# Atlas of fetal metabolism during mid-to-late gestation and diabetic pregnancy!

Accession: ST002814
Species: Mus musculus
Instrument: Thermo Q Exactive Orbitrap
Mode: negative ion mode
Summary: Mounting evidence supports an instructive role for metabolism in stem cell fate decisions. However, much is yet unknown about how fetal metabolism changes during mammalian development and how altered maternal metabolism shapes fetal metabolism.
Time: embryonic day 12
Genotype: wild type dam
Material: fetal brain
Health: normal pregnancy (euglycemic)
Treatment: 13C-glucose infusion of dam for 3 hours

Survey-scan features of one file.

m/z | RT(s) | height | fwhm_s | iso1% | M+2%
662.7705 | 1104 | 4.8e4 | 20 | - | -
131.9663 | 1104 | 4.7e4 | 24 | - | -
779.7272 | 1104 | 4.6e4 | 20 | - | -
84.9891 | 1104 | 3.8e4 | 38 | - | -
852.7101 | 1104 | 3.7e4 | 27 | - | -
715.7519 | 1104 | 3.6e4 | 27 | - | -
100.9895 | 1104 | 3.6e4 | 41 | - | -
100.9775 | 1104 | 3.4e4 | 44 | - | -
799.7254 | 1104 | 3.2e4 | 27 | - | -
821.7171 | 1104 | 3.2e4 | 27 | - | -
99.0047 | 1104 | 3.0e4 | 41 | - | -
507.8333 | 1104 | 3.0e4 | 30 | - | -
145.0202 | 1104 | 3.0e4 | 34 | - | -
399.8820 | 1104 | 2.2e4 | 27 | - | -
205.0056 | 1104 | 2.0e4 | 17 | - | -
138.0182 | 1104 | 1.9e4 | 89 | - | -
375.8675 | 1107 | 1.9e5 | 14 | - | -
840.6961 | 1107 | 1.4e5 | 14 | - | -
673.7626 | 1107 | 1.2e5 | 14 | - | -
100.9747 | 1107 | 1.0e5 | 31 | - | -
620.7806 | 1107 | 1.0e5 | 10 | - | -
587.7946 | 1107 | 7.2e4 | 14 | - | -
567.7990 | 1107 | 7.2e4 | 14 | - | -
640.7764 | 1107 | 6.6e4 | 10 | - | -
693.7592 | 1107 | 6.4e4 | 17 | - | -
122.9853 | 1107 | 2.7e4 | 17 | - | -
293.8975 | 1107 | 2.7e4 | 14 | - | -
456.8326 | 1111 | 2.2e5 | 17 | - | -
522.8038 | 1111 | 1.9e5 | 14 | - | -
628.7680 | 1111 | 1.7e5 | 14 | - | -
383.8547 | 1111 | 8.9e4 | 14 | - | -
562.7964 | 1111 | 8.8e4 | 14 | - | -
500.8222 | 1111 | 7.6e4 | 14 | - | -
312.8740 | 1111 | 5.6e4 | 17 | - | -
372.8764 | 1111 | 5.1e4 | 17 | - | -
394.8582 | 1111 | 4.8e4 | 14 | - | -
328.8869 | 1111 | 4.3e4 | 17 | - | -
184.9509 | 1111 | 2.3e4 | 21 | - | -
222.9225 | 1114 | 1.6e5 | 38 | - | -
472.8064 | 1114 | 1.3e5 | 14 | - | -
100.9880 | 1114 | 8.1e4 | 51 | - | -
253.9051 | 1114 | 4.1e4 | 20 | - | -
178.9326 | 1118 | 1.3e5 | 31 | - | -
187.9329 | 1118 | 1.1e5 | 34 | - | -
554.7515 | 1118 | 8.3e4 | 14 | - | -
328.8481 | 1118 | 8.2e4 | 17 | - | -
388.8504 | 1118 | 6.8e4 | 17 | - | -
488.7804 | 1118 | 6.3e4 | 14 | - | -
266.9128 | 1118 | 6.0e4 | 24 | - | -
344.8607 | 1118 | 4.1e4 | 20 | - | -
464.7617 | 1121 | 2.0e5 | 27 | - | -
548.7441 | 1121 | 8.3e4 | 13 | - | -
216.9296 | 1121 | 7.7e4 | 37 | - | -
426.8063 | 1121 | 7.2e4 | 20 | - | -
466.7594 | 1121 | 6.1e4 | 17 | - | -
138.8964 | 1121 | 6.0e4 | 20 | - | -
586.6989 | 1121 | 5.2e4 | 13 | - | -
504.7540 | 1121 | 4.9e4 | 13 | - | -
384.8145 | 1121 | 4.5e4 | 20 | - | -
138.9343 | 1121 | 3.9e4 | 17 | - | -
566.7156 | 1121 | 2.9e4 | 31 | - | -
180.9507 | 1121 | 2.6e4 | 31 | - | -
686.6544 | 1121 | 2.4e4 | 17 | - | -
626.7178 | 1121 | 2.3e4 | 38 | - | -
116.9241 | 1124 | 2.2e5 | 38 | - | -
116.9424 | 1124 | 1.4e5 | 27 | - | -
244.9306 | 1124 | 1.1e5 | 37 | - | -
182.8967 | 1124 | 1.0e5 | 44 | - | -
564.7176 | 1124 | 8.1e4 | 38 | - | -
160.8931 | 1124 | 7.6e4 | 41 | - | -
72.9515 | 1124 | 7.4e4 | 31 | - | -
72.9743 | 1124 | 7.2e4 | 17 | - | -
306.8664 | 1124 | 5.9e4 | 27 | - | -
360.8348 | 1124 | 5.8e4 | 24 | - | -
269.8792 | 1124 | 5.2e4 | 27 | - | -
138.9570 | 1124 | 5.0e4 | 41 | - | -
520.7274 | 1124 | 4.0e4 | 31 | - | -
138.9455 | 1124 | 3.9e4 | 31 | - | -
220.7999 | 1124 | 3.8e4 | 27 | - | -
406.8224 | 1124 | 3.8e4 | 24 | - | -
116.9766 | 1124 | 3.7e4 | 27 | - | -
366.8683 | 1124 | 3.5e4 | 27 | - | -
702.6288 | 1124 | 3.2e4 | 34 | - | -
184.8924 | 1124 | 2.9e4 | 182 | - | -
182.8646 | 1124 | 2.8e4 | 31 | - | -
182.9215 | 1124 | 2.8e4 | 20 | - | -
180.9872 | 1124 | 1.9e4 | 17 | - | -
118.9215 | 1124 | 1.9e4 | 24 | - | -
398.7903 | 1128 | 2.2e5 | 31 | - | -
404.8243 | 1128 | 1.7e5 | 31 | - | -
442.7801 | 1128 | 1.5e5 | 31 | - | -
160.9401 | 1128 | 7.7e4 | 24 | - | -
504.7800 | 1128 | 7.0e4 | 31 | - | -
400.7884 | 1128 | 6.6e4 | 31 | - | -
266.0097 | 1128 | 5.3e4 | 93 | - | -
602.6733 | 1128 | 5.1e4 | 38 | - | -
198.8286 | 1128 | 4.6e4 | 27 | - | -
220.9199 | 1128 | 3.8e4 | 31 | - | -
224.8823 | 1128 | 3.7e4 | 27 | - | -
240.8947 | 1128 | 3.6e4 | 24 | - | -
